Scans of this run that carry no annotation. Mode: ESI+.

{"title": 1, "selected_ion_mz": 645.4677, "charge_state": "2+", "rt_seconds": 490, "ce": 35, "ions": [[121.101,28],[123.117,19],[137.133,18],[161.133,20],[173.455,38],[173.464,100],[187.076,53],[225.091,94],[227.108,22],[239.107,17],[251.107,53],[647.460,52],[647.560,22],[647.622,97]]}

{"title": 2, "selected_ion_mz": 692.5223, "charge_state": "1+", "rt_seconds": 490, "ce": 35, "ions": [[151.062,100],[152.065,14]]}

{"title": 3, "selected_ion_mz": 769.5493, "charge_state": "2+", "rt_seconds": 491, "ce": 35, "ions": [[131.070,11],[133.086,100],[173.459,90],[177.112,55],[199.125,18],[221.139,39],[243.152,15],[283.176,12],[309.191,15],[341.343,23],[353.218,10],[402.240,14],[769.545,10],[1168.856,10]]}

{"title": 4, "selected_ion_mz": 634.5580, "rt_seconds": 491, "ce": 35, "ions": [[89.060,12],[95.086,9],[133.086,10],[234.962,8],[289.796,9],[306.236,8],[339.291,18],[407.301,8],[458.698,8],[491.919,11],[616.581,9],[634.559,100]]}

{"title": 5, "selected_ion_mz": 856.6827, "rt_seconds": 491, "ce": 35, "ions": [[100.894,45],[116.972,54],[119.012,68],[119.017,72],[133.158,53],[149.152,61],[197.081,84],[398.941,75],[511.153,73],[631.386,81],[766.745,95],[856.683,100]]}

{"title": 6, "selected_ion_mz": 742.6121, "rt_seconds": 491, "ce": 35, "ions": [[125.993,33],[127.112,39],[165.092,40],[177.839,40],[236.238,68],[264.269,92],[272.246,47],[311.295,68],[316.756,43],[348.248,46],[408.133,51],[562.552,56],[638.188,56],[724.618,100]]}

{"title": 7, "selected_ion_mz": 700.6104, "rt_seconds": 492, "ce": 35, "ions": [[89.060,100],[107.897,19],[109.078,17],[133.087,61],[139.897,21],[160.884,17],[170.891,19],[177.113,26],[253.839,19],[283.742,22],[683.532,25]]}

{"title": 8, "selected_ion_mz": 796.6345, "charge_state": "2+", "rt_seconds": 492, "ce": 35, "ions": [[133.086,20],[173.154,32],[173.456,100],[173.466,54],[216.977,19],[219.752,20],[221.760,21],[227.201,74],[248.238,22],[315.261,19],[428.255,81],[462.793,19],[779.518,24],[1210.270,22]]}

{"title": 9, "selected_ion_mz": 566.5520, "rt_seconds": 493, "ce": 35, "ions": [[89.060,6],[95.086,8],[254.285,7],[266.285,27],[282.280,10],[283.283,12],[284.295,41],[302.305,16],[311.296,11],[311.315,10],[547.907,7],[548.541,100],[557.178,6],[566.550,76]]}

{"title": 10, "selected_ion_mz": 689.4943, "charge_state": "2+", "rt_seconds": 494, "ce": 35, "ions": [[151.062,100],[173.463,8],[691.521,15],[691.691,3]]}

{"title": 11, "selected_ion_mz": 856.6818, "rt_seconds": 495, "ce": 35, "ions": [[103.963,42],[109.101,47],[136.954,66],[139.161,49],[143.969,46],[169.071,68],[193.077,55],[197.081,100],[292.059,91],[391.120,70],[601.721,83],[610.396,70],[620.971,79],[631.193,77]]}

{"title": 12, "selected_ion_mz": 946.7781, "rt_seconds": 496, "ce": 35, "ions": [[97.995,34],[133.086,81],[147.845,56],[177.113,100],[228.274,63],[339.151,71],[422.430,70],[701.746,78],[810.595,76],[839.463,72],[917.786,76]]}

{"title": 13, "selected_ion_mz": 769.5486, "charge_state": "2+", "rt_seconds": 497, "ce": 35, "ions": [[131.070,11],[133.086,61],[173.459,100],[174.657,9],[177.112,36],[221.139,16],[309.191,10],[341.343,11],[702.536,8],[711.593,8],[761.537,13],[769.546,15],[1092.679,9],[1345.958,11]]}

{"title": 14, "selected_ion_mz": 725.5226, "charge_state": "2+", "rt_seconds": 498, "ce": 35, "ions": [[133.086,65],[134.089,14],[173.457,100],[173.467,26],[175.097,13],[177.112,38],[221.139,16],[224.263,17],[385.367,15],[388.871,16],[507.458,16],[760.299,15],[915.376,14],[1108.602,13]]}

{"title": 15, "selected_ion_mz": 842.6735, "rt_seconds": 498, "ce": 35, "ions": [[105.943,22],[114.941,19],[119.034,22],[199.858,26],[221.134,30],[222.783,30],[375.824,34],[429.374,33],[430.453,38],[485.421,36],[500.413,36],[796.354,40],[797.646,100],[812.606,38]]}

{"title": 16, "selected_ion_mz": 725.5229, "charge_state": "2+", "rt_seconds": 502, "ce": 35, "ions": [[133.086,77],[165.091,40],[173.463,100],[177.112,33],[367.337,47],[383.332,35],[429.374,70],[430.377,44],[442.349,12],[447.385,37],[709.612,18],[727.029,16],[727.625,61],[1127.286,11]]}

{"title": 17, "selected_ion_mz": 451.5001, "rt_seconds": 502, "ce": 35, "ions": [[147.360,2],[173.457,3],[451.500,100]]}

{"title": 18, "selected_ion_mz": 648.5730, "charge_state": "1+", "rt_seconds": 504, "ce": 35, "ions": [[89.060,1],[106.087,1],[216.043,1],[348.415,1],[392.025,1],[603.405,1],[648.573,100]]}

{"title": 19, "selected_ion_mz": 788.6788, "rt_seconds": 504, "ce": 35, "ions": [[86.097,5],[89.060,5],[125.000,6],[133.086,5],[184.074,100],[313.275,37],[353.307,26],[591.538,36],[725.612,5]]}

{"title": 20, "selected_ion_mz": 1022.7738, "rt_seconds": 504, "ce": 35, "ions": [[118.989,57],[150.173,59],[179.849,76],[230.292,80],[261.006,83],[445.096,89],[807.730,86],[836.242,100],[934.860,90]]}

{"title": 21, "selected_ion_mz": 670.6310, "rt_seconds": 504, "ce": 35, "ions": [[87.044,1],[89.060,1],[261.164,1],[283.264,1],[299.186,1],[652.584,1],[670.630,100]]}

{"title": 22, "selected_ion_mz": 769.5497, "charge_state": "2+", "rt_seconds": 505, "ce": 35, "ions": [[131.070,12],[133.086,100],[161.117,10],[173.454,29],[173.464,81],[177.112,46],[221.139,17],[262.020,10],[341.343,12],[482.025,10],[666.628,10],[769.549,24],[1061.022,11],[1477.103,10]]}

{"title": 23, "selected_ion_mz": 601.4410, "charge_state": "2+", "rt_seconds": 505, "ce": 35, "ions": [[117.091,10],[133.086,46],[173.461,100],[177.112,25],[199.127,6],[221.139,11],[258.357,7],[314.311,7],[416.257,8],[439.143,7],[445.071,7],[476.326,6],[586.448,6],[668.609,7]]}

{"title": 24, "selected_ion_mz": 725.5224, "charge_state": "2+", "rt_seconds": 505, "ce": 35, "ions": [[133.086,100],[134.090,20],[173.453,23],[173.464,79],[177.113,54],[199.126,19],[221.139,27],[341.343,15],[367.337,14],[383.333,21],[385.369,12],[717.509,19],[718.008,12],[1093.678,13]]}

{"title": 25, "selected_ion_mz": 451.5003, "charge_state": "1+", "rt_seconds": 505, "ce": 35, "ions": [[173.459,6],[451.500,100]]}

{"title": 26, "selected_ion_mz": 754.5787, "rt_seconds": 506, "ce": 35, "ions": [[165.091,100],[205.123,3],[252.176,12],[429.375,7],[472.417,8],[680.543,8],[754.580,18]]}

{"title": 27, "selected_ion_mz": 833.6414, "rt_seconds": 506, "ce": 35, "ions": [[89.060,96],[106.985,47],[133.086,60],[138.061,55],[145.045,52],[158.928,51],[385.446,62],[566.086,79],[612.100,81],[650.588,87],[774.577,100]]}

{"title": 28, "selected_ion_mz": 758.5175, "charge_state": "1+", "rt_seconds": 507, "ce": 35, "ions": [[165.091,78],[184.074,11],[192.119,6],[283.264,4],[299.062,5],[330.128,4],[330.151,100],[359.030,5],[617.553,6],[758.515,29]]}

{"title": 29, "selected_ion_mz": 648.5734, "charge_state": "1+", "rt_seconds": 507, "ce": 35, "ions": [[93.019,1],[137.001,1],[297.327,1],[307.858,1],[507.318,1],[648.573,100]]}

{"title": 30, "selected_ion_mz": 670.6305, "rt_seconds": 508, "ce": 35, "ions": [[89.060,1],[125.006,1],[139.819,1],[150.156,1],[184.121,1],[244.145,1],[252.287,1],[283.264,1],[652.585,1],[654.836,1],[670.630,100]]}

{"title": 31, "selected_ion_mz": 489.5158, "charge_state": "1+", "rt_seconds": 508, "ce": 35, "ions": [[89.060,1],[429.368,1],[472.336,1],[489.516,100]]}

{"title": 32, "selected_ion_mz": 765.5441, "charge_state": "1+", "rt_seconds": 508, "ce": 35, "ions": [[85.060,1],[85.062,2],[146.829,1],[243.063,5],[275.939,2],[283.853,2],[691.510,6],[705.518,3],[733.520,8],[765.545,100]]}

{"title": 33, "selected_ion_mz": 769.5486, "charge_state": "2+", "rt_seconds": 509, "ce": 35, "ions": [[133.086,100],[173.455,57],[173.465,65],[175.097,12],[177.112,56],[199.126,14],[221.139,31],[341.343,32],[761.034,12],[761.535,19],[769.550,21],[789.839,12],[944.574,15],[1081.792,13]]}

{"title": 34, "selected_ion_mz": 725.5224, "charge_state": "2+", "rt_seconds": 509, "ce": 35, "ions": [[133.086,100],[134.089,12],[173.458,92],[173.467,19],[177.112,39],[197.081,38],[221.139,19],[235.098,16],[341.342,11],[367.336,15],[385.369,12],[717.510,13],[1081.817,14],[1214.889,12]]}

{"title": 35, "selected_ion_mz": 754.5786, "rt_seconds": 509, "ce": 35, "ions": [[165.091,100],[252.176,14],[429.375,11],[472.418,9],[509.386,3],[680.543,9],[754.581,10]]}

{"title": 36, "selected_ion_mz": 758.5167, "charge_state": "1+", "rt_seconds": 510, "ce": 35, "ions": [[165.091,78],[184.074,5],[192.118,9],[283.262,3],[299.063,7],[330.151,100],[355.073,3],[615.027,3],[617.551,6],[758.517,38]]}

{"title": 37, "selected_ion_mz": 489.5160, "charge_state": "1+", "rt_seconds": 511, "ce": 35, "ions": [[173.463,3],[489.516,100]]}

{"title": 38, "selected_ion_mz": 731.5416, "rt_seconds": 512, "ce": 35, "ions": [[87.045,15],[89.060,31],[95.086,20],[106.951,14],[109.102,21],[109.137,14],[133.087,24],[138.003,16],[188.062,17],[228.832,16],[237.093,100],[330.917,16]]}

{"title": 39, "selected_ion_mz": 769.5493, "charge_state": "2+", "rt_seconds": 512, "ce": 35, "ions": [[131.070,11],[133.086,100],[173.459,93],[177.112,69],[199.126,14],[221.138,24],[229.652,15],[243.152,12],[341.342,23],[429.374,19],[769.543,14],[943.563,11],[1300.932,11],[1388.986,10]]}

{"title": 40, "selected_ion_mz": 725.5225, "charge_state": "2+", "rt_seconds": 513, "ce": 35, "ions": [[133.086,40],[147.350,13],[147.359,26],[147.369,11],[165.091,59],[173.459,58],[177.112,21],[280.264,100],[298.275,35],[429.374,47],[430.377,31],[447.384,11],[727.024,13],[727.622,52]]}

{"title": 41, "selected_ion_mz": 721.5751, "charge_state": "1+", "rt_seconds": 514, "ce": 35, "ions": [[84.082,2],[95.086,3],[116.054,3],[119.073,3],[293.298,10],[312.715,2],[350.776,2],[353.234,40],[398.786,2],[469.372,3],[628.797,3],[676.486,11],[681.181,2],[721.583,100]]}

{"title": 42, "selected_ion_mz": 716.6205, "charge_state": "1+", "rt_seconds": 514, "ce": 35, "ions": [[89.060,18],[95.086,8],[103.040,6],[109.102,6],[133.087,17],[135.118,7],[147.118,8],[149.134,5],[161.134,9],[175.150,5],[241.218,7],[243.213,5],[369.356,100],[503.311,8]]}

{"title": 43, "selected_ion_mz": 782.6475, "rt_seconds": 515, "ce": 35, "ions": [[95.086,14],[102.092,14],[102.130,13],[119.105,20],[131.052,23],[222.081,21],[224.984,24],[264.269,100],[298.307,24],[368.297,26],[598.280,32],[602.588,37]]}

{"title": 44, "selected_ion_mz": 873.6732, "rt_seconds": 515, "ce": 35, "ions": [[116.075,29],[118.890,28],[129.107,31],[147.192,38],[184.074,100],[296.961,43],[454.997,43],[473.775,43],[518.938,52],[568.205,41],[606.993,45],[805.275,46],[829.521,51]]}

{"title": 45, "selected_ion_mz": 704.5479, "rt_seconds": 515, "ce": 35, "ions": [[85.102,3],[87.045,5],[89.060,27],[95.086,2],[133.087,17],[134.090,3],[164.094,73],[177.114,8],[221.140,3],[704.555,100]]}

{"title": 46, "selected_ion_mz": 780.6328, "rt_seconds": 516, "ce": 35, "ions": [[150.835,29],[227.128,55],[333.940,34],[436.439,34],[469.995,41],[481.351,65],[485.067,39],[491.380,50],[696.269,43],[780.625,100]]}

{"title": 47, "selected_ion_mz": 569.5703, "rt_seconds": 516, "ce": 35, "ions": [[89.060,4],[133.086,4],[265.272,7],[266.276,5],[270.279,12],[271.283,9],[280.300,8],[281.304,9],[298.311,12],[299.314,17],[317.325,4],[533.549,7],[551.560,100],[569.572,15]]}

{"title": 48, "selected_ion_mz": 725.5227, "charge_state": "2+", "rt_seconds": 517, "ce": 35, "ions": [[131.070,12],[133.086,68],[165.091,28],[173.458,100],[177.113,38],[280.264,38],[298.275,12],[314.863,11],[429.374,48],[430.377,26],[709.610,15],[718.013,12],[727.624,56],[1240.681,11]]}

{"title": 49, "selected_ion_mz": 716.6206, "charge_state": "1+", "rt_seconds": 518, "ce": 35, "ions": [[87.045,4],[89.060,15],[95.086,7],[103.040,5],[109.102,7],[133.087,13],[135.118,7],[147.118,10],[149.134,5],[161.134,9],[175.150,4],[241.219,5],[369.356,100],[503.311,9]]}

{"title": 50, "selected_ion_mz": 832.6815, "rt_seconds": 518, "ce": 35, "ions": [[89.060,4],[133.086,5],[184.074,22],[185.077,3],[488.484,5],[492.479,6],[506.495,100],[520.511,7],[524.505,36],[586.460,3],[734.703,14]]}

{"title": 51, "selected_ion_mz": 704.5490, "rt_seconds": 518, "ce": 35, "ions": [[85.102,4],[87.045,5],[89.060,23],[133.087,18],[164.095,76],[177.114,7],[704.555,100]]}

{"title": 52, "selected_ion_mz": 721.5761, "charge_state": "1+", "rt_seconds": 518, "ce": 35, "ions": [[95.106,2],[165.092,3],[191.071,2],[293.298,15],[353.234,33],[469.372,3],[676.486,3],[721.582,100]]}

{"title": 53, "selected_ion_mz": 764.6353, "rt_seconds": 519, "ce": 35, "ions": [[165.092,100],[165.840,53],[190.085,83],[192.081,62],[258.221,62],[288.289,58],[289.789,59],[293.211,72],[335.306,67],[336.310,67],[377.202,68],[417.294,66],[482.690,67],[702.553,64]]}

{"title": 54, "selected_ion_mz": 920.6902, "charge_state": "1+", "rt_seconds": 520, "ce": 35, "ions": [[102.890,46],[103.876,32],[133.086,99],[149.187,42],[165.092,55],[168.040,57],[252.104,56],[430.102,69],[649.585,69],[858.680,100]]}

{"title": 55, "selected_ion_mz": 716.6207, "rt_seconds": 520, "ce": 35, "ions": [[83.086,4],[89.060,16],[95.086,8],[109.102,9],[133.087,20],[135.118,5],[147.118,10],[149.134,4],[161.134,10],[175.149,5],[177.114,6],[241.219,7],[369.356,100],[503.313,7]]}

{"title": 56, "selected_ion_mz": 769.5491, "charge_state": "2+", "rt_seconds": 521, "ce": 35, "ions": [[133.086,100],[173.456,83],[173.466,37],[177.112,57],[221.139,25],[253.868,11],[341.343,22],[353.218,14],[761.535,23],[967.354,11],[1048.646,12],[1092.678,13],[1213.866,12],[1300.930,13]]}

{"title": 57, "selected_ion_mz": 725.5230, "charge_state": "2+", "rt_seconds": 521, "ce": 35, "ions": [[133.086,100],[147.354,30],[147.364,20],[165.091,39],[173.462,73],[177.112,38],[280.264,20],[429.374,61],[430.377,16],[447.385,30],[708.606,15],[709.611,26],[727.023,22],[727.624,70]]}

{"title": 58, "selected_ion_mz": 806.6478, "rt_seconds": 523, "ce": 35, "ions": [[89.060,45],[133.086,49],[184.073,100],[227.128,79],[233.860,58],[325.264,58],[365.948,59],[491.401,68],[804.750,65]]}

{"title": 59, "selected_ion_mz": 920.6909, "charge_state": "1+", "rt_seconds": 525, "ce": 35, "ions": [[96.024,39],[110.846,42],[113.059,40],[126.957,44],[133.086,100],[198.130,57],[211.174,64],[260.314,70],[289.284,65],[298.928,77],[309.697,66],[503.002,68],[557.951,81],[784.908,75]]}

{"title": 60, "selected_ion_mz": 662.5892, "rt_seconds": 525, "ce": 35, "ions": [[89.060,1],[95.865,1],[115.087,2],[122.072,1],[167.841,1],[280.877,1],[346.337,1],[380.337,1],[644.580,2],[662.589,100]]}

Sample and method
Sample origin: Homo sapiens
Instrument: Obitrap ID-X Tribrid
Time: 219 days post-mortem
Method: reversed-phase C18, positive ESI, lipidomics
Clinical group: deceased body donor
Decomposition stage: Skeletonised
Material: tibial bone
Title: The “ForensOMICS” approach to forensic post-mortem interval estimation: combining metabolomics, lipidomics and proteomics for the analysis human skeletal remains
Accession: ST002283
